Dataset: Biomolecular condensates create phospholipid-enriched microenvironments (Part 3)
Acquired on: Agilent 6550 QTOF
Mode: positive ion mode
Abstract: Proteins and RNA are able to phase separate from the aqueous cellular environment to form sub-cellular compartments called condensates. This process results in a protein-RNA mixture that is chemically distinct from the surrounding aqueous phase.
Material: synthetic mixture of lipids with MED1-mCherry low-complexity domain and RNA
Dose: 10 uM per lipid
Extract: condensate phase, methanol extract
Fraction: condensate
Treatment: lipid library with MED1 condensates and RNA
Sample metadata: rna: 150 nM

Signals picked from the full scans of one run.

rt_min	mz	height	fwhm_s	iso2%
26.11	315.075	2.5e5	10	-
26.11	237.216	2.5e5	10	-
26.11	309.201	2.0e5	10	-
26.11	343.106	1.4e5	10	-
26.11	209.184	1.3e5	10	-
26.11	309.114	1.3e5	10	-
26.11	249.103	7.7e4	10	-
26.11	169.080	7.4e4	10	-
26.11	257.170	5.8e4	10	-
26.11	165.049	4.7e4	10	-
26.11	209.147	4.7e4	10	-
26.11	267.118	4.2e4	10	-
26.17	209.191	1.4e5	130	-
26.17	330.100	1.2e5	130	-
26.17	302.198	1.1e5	130	-
26.19	277.182	5.8e5	130	-
26.19	294.208	5.7e5	130	-
26.19	235.171	4.2e5	130	-
26.19	251.239	3.9e5	130	-
26.19	223.207	3.9e5	130	-
26.19	295.203	1.3e5	130	-
26.19	249.109	8.3e4	130	-
26.19	257.176	6.2e4	130	-
26.19	165.092	5.6e4	130	-
26.19	238.226	4.5e4	130	-
26.21	279.161	8.1e4	130	-
26.34	310.204	2.4e5	130	-
26.34	343.112	1.5e5	130	-
26.39	238.144	6.4e4	130	-
26.39	291.197	6.1e4	130	-
26.42	267.125	4.3e4	130	-
26.47	293.177	1.3e6	130	-
26.47	309.207	2.1e5	130	-
26.47	269.140	5.4e4	130	-
26.47	165.056	5.0e4	130	-
26.49	237.223	2.5e5	130	-
26.49	226.153	1.9e5	130	-
26.52	221.119	8.3e5	130	-
26.52	253.145	7.5e4	130	-
26.54	311.188	9.4e5	130	3
